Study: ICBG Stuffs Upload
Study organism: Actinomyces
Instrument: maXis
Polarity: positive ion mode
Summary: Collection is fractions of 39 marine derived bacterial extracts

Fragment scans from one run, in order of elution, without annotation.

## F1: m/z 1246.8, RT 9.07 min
Dominant: m/z 227.0, 362.9, 566.9
Major: m/z 159.0, 240.1, 295.0, 395.1, 430.9, 431.9, 661.5, 702.9, 822.1, 842.8, 885.9, 904.8, 960.6
Minor: m/z 162.0, 228.0, 368.8, 379.2, 439.2, 442.1, 498.9, 506.3, 566.9, 570.8, 624.4, 636.2, 643.1, 703.9, 751.3, 770.8, 783.4, 817.8, 899.3, 926.7

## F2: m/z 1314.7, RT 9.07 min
Dominant: m/z 159.0, 227.0, 362.9
Major: m/z 87.3, 295.4, 430.9, 432.9, 623.1, 634.9, 702.9, 817.8, 838.9, 1252.6
Minor: m/z 53.4, 102.8, 251.0, 272.3, 363.9, 369.0, 371.2, 431.9, 433.9, 436.8, 451.2, 479.7, 498.9, 560.9, 566.9, 636.5, 669.3, 770.8, 874.8, 899.7, 950.7, 962.7, 1042.8

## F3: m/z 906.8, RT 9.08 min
Dominant: m/z 227.0
Major: m/z 159.0, 362.9, 430.9
Minor: m/z 52.1, 59.4, 91.0, 94.4, 123.4, 155.9, 173.5, 176.7, 211.1, 216.9, 226.5, 283.3, 294.9, 295.0, 309.2, 320.9, 363.9, 482.5, 498.9, 502.9, 529.9, 566.1, 566.9, 571.0, 687.0, 694.6, 772.6, 796.7, 906.6
Trace: m/z 54.7, 86.8, 161.0

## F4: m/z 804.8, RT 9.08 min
Dominant: m/z 159.0, 227.0, 228.0, 430.9
Major: m/z 91.0, 120.9, 153.1, 174.1, 174.2, 213.0, 215.1, 224.6, 229.1, 237.2, 285.1, 298.9, 301.2, 331.3, 362.9, 363.9, 367.3, 373.3, 403.3, 431.9, 463.2, 498.9, 502.9, 503.3, 564.8, 573.3, 588.9, 744.8, 774.5, 785.8, 802.6, 804.6

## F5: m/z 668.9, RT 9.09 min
Dominant: m/z 226.9
Major: m/z 54.0, 108.5, 108.9, 124.7, 159.0, 177.0, 193.1, 227.0, 235.2, 243.9, 258.9, 311.3, 321.2, 363.0, 467.3, 493.2, 624.3, 666.4, 668.6, 669.1
Minor: m/z 89.6, 141.0, 156.0, 207.2, 271.0, 283.3, 298.9, 371.2, 531.2, 582.8, 611.4, 611.4, 629.5, 661.2, 667.3

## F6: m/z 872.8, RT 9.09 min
Dominant: m/z 226.9, 362.9
Major: m/z 159.0, 208.0, 211.9, 225.8, 233.6, 235.1, 244.0, 252.0, 259.1, 259.1, 298.9, 329.3, 352.8, 363.9, 367.9, 406.9, 407.2, 416.1, 422.9, 464.9, 474.9, 488.1, 508.2, 510.8, 566.9, 570.9, 627.5, 658.6, 661.7, 699.6, 870.7, 870.9
Minor: m/z 201.0, 322.2

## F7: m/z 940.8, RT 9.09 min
Dominant: m/z 159.0, 226.9, 279.2, 362.9
Major: m/z 57.8, 108.0, 158.5, 158.9, 159.0, 176.0, 206.1, 217.2, 277.2, 364.9, 388.9, 398.8, 402.8, 430.9, 437.2, 455.0, 459.2, 472.3, 475.8, 488.8, 499.9, 525.8, 531.4, 542.9, 634.9, 678.7, 702.8, 882.6, 893.7, 937.8, 938.6, 938.8

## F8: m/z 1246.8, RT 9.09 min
Dominant: m/z 227.0, 430.9
Major: m/z 188.3, 227.0, 294.9, 362.9, 515.4, 517.1, 702.9, 791.4
Minor: m/z 135.0, 159.0, 200.0, 219.1, 228.0, 240.6, 265.7, 273.9, 285.1, 433.0, 481.2, 497.3, 498.9, 526.9, 561.1, 566.9, 652.0, 703.8, 717.0, 773.4, 835.2, 846.7, 906.8, 938.9, 1143.7, 1214.7

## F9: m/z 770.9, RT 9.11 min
Dominant: m/z 227.0
Major: m/z 159.0, 294.9
Minor: m/z 54.5, 92.6, 116.6, 118.0, 137.9, 138.6, 189.1, 355.9, 362.9, 366.9, 430.9, 768.7
Trace: m/z 58.5, 65.6, 95.2, 151.9, 223.1, 225.8, 229.0, 252.9, 253.7, 310.3, 455.3, 463.3, 493.1, 498.5, 502.4, 531.5, 534.0, 587.4, 728.8, 740.0, 770.6

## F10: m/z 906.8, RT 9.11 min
Dominant: m/z 227.0, 362.9, 430.9
Major: m/z 159.0
Minor: m/z 48.1, 49.7, 54.9, 58.2, 89.6, 98.6, 137.1, 199.3, 205.1, 207.8, 219.2, 228.0, 228.9, 265.2, 294.9, 302.2, 308.1, 353.0, 354.9, 421.9, 431.9, 498.4, 498.9, 524.4, 566.9, 591.4, 616.9, 634.9, 710.7, 759.6, 803.7, 885.6

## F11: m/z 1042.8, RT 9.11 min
Dominant: m/z 227.0, 430.9
Major: m/z 159.0, 498.9
Minor: m/z 50.8, 91.2, 99.6, 184.9, 190.6, 229.0, 271.0, 285.3, 301.1, 358.6, 362.9, 364.0, 373.1, 429.2, 432.9, 499.9, 500.9, 505.8, 546.1, 558.8, 566.9, 568.9, 653.5, 702.9, 705.0, 773.7, 783.8, 796.7, 805.3, 891.2, 898.6, 974.8

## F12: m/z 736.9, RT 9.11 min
Dominant: m/z 159.0, 227.0
Major: m/z 69.1, 72.3, 113.1, 161.0, 227.1, 229.0, 230.9, 231.0, 269.6, 286.2, 329.2, 362.9, 393.8, 416.6, 430.9, 431.9, 561.3, 566.9, 617.4, 620.4, 670.5, 735.0, 736.5, 737.0
Minor: m/z 162.9, 189.1, 294.9, 406.9, 485.4, 502.9, 521.3, 689.4, 712.9, 734.5

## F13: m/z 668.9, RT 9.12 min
Dominant: m/z 159.0, 226.9, 362.9
Major: m/z 126.3, 283.3, 311.3, 430.9, 453.3, 571.4, 609.5, 611.4, 644.1
Minor: m/z 67.1, 145.4, 160.0, 166.3, 174.9, 230.9, 232.9, 290.2, 298.9, 315.1, 318.9, 357.1, 383.5, 415.3, 481.2, 487.9, 498.9, 560.4, 598.9, 610.4, 623.7, 644.4, 648.5, 649.0

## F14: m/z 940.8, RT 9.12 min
Dominant: m/z 226.9
Major: m/z 159.0, 362.9, 430.9
Minor: m/z 91.0, 126.8, 208.0, 230.9, 248.2, 279.2, 294.9, 328.0, 329.3, 352.8, 367.9, 401.2, 420.2, 431.9, 501.2, 521.4, 529.0, 550.8, 557.1, 558.8, 594.8, 610.8, 634.9, 650.8, 660.8, 670.2, 723.4, 761.8, 768.7, 869.8, 903.6, 941.2

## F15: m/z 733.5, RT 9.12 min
Dominant: m/z 159.0, 226.9
Major: m/z 195.1, 263.2, 329.2, 362.9, 430.9, 449.2, 696.2, 718.2, 733.5
Minor: m/z 64.8, 75.4, 98.8, 121.1, 122.5, 162.9, 165.1, 186.9, 210.2, 226.8, 252.2, 252.9, 253.9, 302.9, 318.1, 320.9, 371.2, 392.3, 406.9, 431.9, 488.8, 491.2, 699.5, 701.4, 730.9

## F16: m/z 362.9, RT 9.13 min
Dominant: m/z 159.0
Major: m/z 159.1, 204.1
Minor: m/z 46.1, 46.2, 83.4, 89.9, 91.0, 103.0, 148.6, 150.0, 179.1, 182.1, 225.3, 226.9, 229.7, 303.2, 361.2, 363.2
Trace: m/z 227.2

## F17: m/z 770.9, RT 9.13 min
Dominant: m/z 159.0, 227.0
Major: m/z 362.9
Minor: m/z 48.0, 50.0, 65.1, 67.3, 87.1, 109.5, 137.2, 162.9, 221.5, 227.1, 228.0, 294.9, 329.2, 333.3, 362.9, 366.9, 430.9, 446.8, 502.9, 679.4, 736.2, 750.1, 770.6, 770.7
Trace: m/z 128.7, 161.2, 202.0, 228.0, 335.2, 339.5, 438.2, 754.6, 768.6

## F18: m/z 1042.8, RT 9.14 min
Dominant: m/z 227.0
Major: m/z 294.9, 362.9, 430.9, 498.9
Minor: m/z 54.4, 57.0, 79.2, 83.2, 135.3, 139.7, 159.0, 160.0, 161.4, 171.4, 183.2, 226.9, 228.0, 242.9, 259.9, 310.3, 339.2, 363.0, 366.9, 431.9, 432.9, 434.9, 566.9, 567.0, 598.2, 849.9, 959.8, 974.9, 1016.7, 1040.9, 1042.8

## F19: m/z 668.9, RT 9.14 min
Dominant: m/z 159.0, 227.0
Major: m/z 298.9
Minor: m/z 48.9, 49.9, 74.8, 82.5, 91.0, 194.0, 196.8, 206.1, 208.1, 215.0, 249.2, 269.9, 284.9, 294.9, 299.3, 311.3, 323.2, 332.3, 352.8, 362.9, 363.0, 382.2, 399.2, 431.3, 456.9, 469.4, 531.3, 532.3, 545.4, 626.5, 638.8, 644.4, 648.4

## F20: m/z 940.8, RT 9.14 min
Dominant: m/z 159.0, 227.0, 362.9
Major: m/z 61.0, 140.1, 181.0, 207.4, 228.9, 298.9, 430.9, 447.9, 525.3, 634.9, 682.5, 702.9, 770.8, 801.3
Minor: m/z 67.0, 84.0, 120.8, 218.9, 242.9, 243.6, 294.9, 320.3, 486.0, 486.8, 488.8, 498.3, 502.9, 522.4, 660.8, 671.5, 704.8, 827.7, 882.7

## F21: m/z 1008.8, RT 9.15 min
Dominant: m/z 159.0, 227.0, 362.9
Major: m/z 72.9, 99.0, 248.7, 294.9, 430.9, 506.9, 772.0, 940.7
Minor: m/z 72.3, 177.0, 179.4, 189.1, 226.9, 229.0, 250.1, 294.8, 301.2, 371.2, 397.2, 414.8, 418.3, 507.8, 511.8, 537.3, 552.8, 583.8, 703.3, 770.8, 808.7, 826.8, 929.0, 940.6, 983.7

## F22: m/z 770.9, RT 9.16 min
Dominant: m/z 159.0, 227.0
Minor: m/z 80.0, 83.5, 91.0, 138.7, 169.8, 181.1, 228.0, 229.0, 230.9, 233.1, 246.9, 262.9, 294.9, 362.9, 363.9, 430.9, 709.7
Trace: m/z 47.2, 53.9, 101.5, 105.9, 112.3, 159.0, 161.3, 191.1, 307.4, 389.4, 396.2, 432.9, 557.4, 567.5, 714.6, 752.2, 770.5

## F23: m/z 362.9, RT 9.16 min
Dominant: m/z 159.0, 226.9
Major: m/z 91.0, 122.0, 361.2
Minor: m/z 59.6, 159.8, 363.2

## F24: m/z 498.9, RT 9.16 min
Dominant: m/z 159.0, 227.0
Major: m/z 162.9, 230.9, 263.1, 496.8
Minor: m/z 90.1, 109.9, 122.6, 126.5, 134.1, 146.9, 160.0, 163.9, 165.1, 177.0, 206.3, 228.0, 228.9, 273.2, 289.2, 298.9, 322.9, 323.1, 338.9, 355.5, 365.1, 368.3, 399.2, 434.9, 457.4, 464.3, 474.8, 485.4, 496.7, 497.4

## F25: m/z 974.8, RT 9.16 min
Dominant: m/z 226.9, 430.9
Major: m/z 159.0, 362.9
Minor: m/z 103.7, 119.9, 126.7, 128.2, 143.5, 145.9, 148.4, 174.9, 205.6, 228.0, 243.9, 268.0, 294.9, 295.9, 299.0, 363.9, 366.9, 387.1, 408.9, 431.9, 498.9, 564.4, 566.9, 568.9, 569.1, 589.5, 592.4, 634.9, 686.8, 704.9, 721.5, 838.8

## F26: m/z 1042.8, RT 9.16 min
Dominant: m/z 226.9, 362.9
Major: m/z 159.0, 430.9
Minor: m/z 49.1, 72.3, 118.4, 138.8, 160.0, 178.5, 211.6, 215.5, 223.1, 227.9, 229.0, 268.6, 294.9, 342.6, 352.9, 363.9, 366.9, 401.6, 409.3, 422.9, 431.4, 431.9, 498.9, 566.9, 634.9, 662.7, 684.3, 704.9, 742.3, 752.9, 1000.9, 1042.8

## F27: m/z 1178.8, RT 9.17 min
Dominant: m/z 227.0, 430.9
Major: m/z 159.0, 163.4, 286.1, 295.0, 362.9, 426.1, 498.9, 566.9, 567.0, 568.9, 634.9, 672.8, 702.8, 770.9, 865.5, 1078.7
Minor: m/z 61.2, 109.7, 174.9, 244.9, 321.9, 363.0, 431.9, 432.9, 497.3, 499.9, 566.1, 616.4, 671.7, 753.0, 836.7, 838.9, 862.4, 896.8

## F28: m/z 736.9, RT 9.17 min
Dominant: m/z 159.0, 227.0
Major: m/z 51.8, 171.2, 208.1, 229.9, 230.9, 298.9, 329.2, 362.9, 366.9, 430.9, 435.4, 498.9, 499.3, 533.9, 668.5, 724.1
Minor: m/z 91.0, 111.0, 162.9, 177.1, 189.1, 259.9, 302.8, 467.8, 495.2, 561.3, 594.8, 625.5, 630.1, 639.1, 712.2, 728.8, 733.6, 737.0

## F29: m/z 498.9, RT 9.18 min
Dominant: m/z 159.0, 227.0
Major: m/z 91.0, 162.9
Minor: m/z 69.9, 79.9, 109.5, 111.0, 113.4, 120.4, 125.1, 129.1, 137.7, 151.9, 155.3, 157.0, 159.2, 160.0, 181.1, 184.9, 228.0, 230.9, 231.9, 244.1, 246.0, 298.9, 307.2, 317.9, 331.2, 337.2, 365.1, 371.3, 375.2, 496.8, 497.3, 499.2

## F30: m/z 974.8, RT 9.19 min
Dominant: m/z 227.0, 362.9
Major: m/z 430.9
Minor: m/z 87.7, 100.4, 149.1, 159.0, 162.7, 182.5, 209.5, 218.9, 223.7, 227.9, 228.0, 229.0, 267.1, 269.8, 270.3, 293.0, 293.0, 294.9, 303.1, 361.2, 366.9, 388.9, 404.8, 431.9, 435.9, 446.9, 499.9, 503.8, 579.8, 614.8, 633.4, 728.8, 812.8

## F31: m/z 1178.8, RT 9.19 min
Dominant: m/z 227.0, 362.9
Major: m/z 159.0, 174.9, 422.9, 430.9, 498.9, 566.9, 629.4, 702.9
Minor: m/z 73.9, 137.9, 162.0, 173.5, 174.1, 174.8, 213.8, 228.0, 242.9, 244.9, 306.1, 363.0, 431.9, 433.1, 446.9, 500.9, 635.9, 703.8, 707.4, 770.9, 848.8, 868.7, 1026.7, 1042.8, 1092.5, 1108.7

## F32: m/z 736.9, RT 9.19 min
Dominant: m/z 159.0, 226.9, 362.9
Major: m/z 53.0, 70.8, 195.1, 225.1, 305.4, 329.2, 363.0, 420.2, 450.9, 712.1, 733.5, 736.5
Minor: m/z 48.5, 70.1, 83.2, 130.9, 158.2, 193.1, 228.0, 256.1, 298.9, 320.9, 331.3, 357.2, 406.8, 430.9, 502.9, 530.3, 575.4, 671.8, 707.0, 734.5, 736.5

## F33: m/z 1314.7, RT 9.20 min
Dominant: m/z 226.9
Major: m/z 159.0, 362.9, 566.9
Minor: m/z 94.4, 110.2, 133.0, 160.0, 215.3, 242.9, 294.9, 363.9, 430.9, 431.9, 459.2, 465.2, 488.3, 489.9, 498.9, 508.9, 517.7, 568.2, 634.9, 635.9, 762.9, 771.8, 857.7, 858.8, 875.7, 879.5, 884.9, 997.9, 1027.2, 1036.7, 1119.3, 1312.3

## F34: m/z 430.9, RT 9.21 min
Dominant: m/z 91.0, 159.0, 227.0
Major: m/z 56.4, 58.5, 60.5, 99.6, 150.0, 162.9, 177.0, 215.1, 287.2, 373.2, 385.2
Minor: m/z 58.1, 99.3, 123.2, 128.9, 161.1, 207.1, 309.3, 311.3

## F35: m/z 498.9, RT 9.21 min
Dominant: m/z 159.0, 227.0
Minor: m/z 47.8, 64.1, 91.0, 112.7, 121.9, 136.3, 142.8, 181.3, 184.9, 191.1, 226.8, 227.0, 227.2, 228.0, 230.9, 232.9, 247.9, 252.9, 263.1, 349.2, 366.9, 368.9, 406.9, 424.9, 438.2, 441.3, 471.2, 496.3

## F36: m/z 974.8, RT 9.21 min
Dominant: m/z 226.9
Major: m/z 159.0, 362.9, 430.9
Minor: m/z 118.5, 158.1, 159.8, 160.0, 176.9, 179.7, 200.5, 222.8, 228.0, 229.0, 230.9, 340.5, 363.9, 366.9, 423.3, 433.1, 444.6, 450.3, 498.9, 499.9, 502.8, 542.9, 553.4, 566.1, 592.8, 663.8, 703.0, 703.9, 776.4, 840.5, 859.6, 892.8

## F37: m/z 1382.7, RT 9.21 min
Dominant: m/z 226.9, 430.9
Major: m/z 52.3, 64.5, 91.5, 107.0, 159.0, 174.9, 206.0, 226.9, 250.7, 258.9, 294.9, 301.2, 329.2, 345.2, 362.9, 364.2, 397.2, 404.9, 437.3, 445.0, 465.2, 498.9, 566.9, 634.9, 671.6, 702.9, 725.9, 773.4, 802.3, 831.3, 841.4, 893.8, 965.8, 1068.7

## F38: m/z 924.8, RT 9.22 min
Dominant: m/z 226.9, 922.0
Major: m/z 159.0, 174.9, 176.0, 240.9, 241.1, 242.9, 245.0, 248.2, 288.0, 296.1, 310.9, 310.9, 311.9, 322.9, 329.2, 339.1, 352.9, 362.9, 375.2, 454.9, 502.9, 535.9, 582.9, 655.9, 678.0, 757.4, 841.7, 854.6, 877.3, 907.8, 922.1, 922.4, 922.6, 923.0

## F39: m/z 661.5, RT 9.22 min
Dominant: m/z 320.9, 661.5
Major: m/z 51.8, 78.1, 97.1, 103.8, 114.1, 141.0, 159.0, 168.4, 179.1, 184.9, 225.1, 226.1, 227.0, 252.9, 270.9, 277.1, 312.9, 352.9, 354.2, 357.3, 360.9, 378.2, 383.1, 394.4, 407.2, 457.3, 495.3, 546.4, 582.4, 593.4, 603.5, 615.4, 658.5, 659.5

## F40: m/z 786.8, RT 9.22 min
Dominant: m/z 174.9, 226.9, 243.9, 329.2
Major: m/z 80.4, 108.0, 109.0, 117.2, 123.0, 159.0, 162.9, 190.0, 223.6, 242.9, 255.1, 266.9, 335.2, 362.9, 402.8, 431.5, 465.2, 466.2, 528.2, 624.5, 647.6, 685.1, 715.8, 720.7, 737.3, 752.5, 761.1, 767.6, 775.1, 782.8, 786.6, 787.0
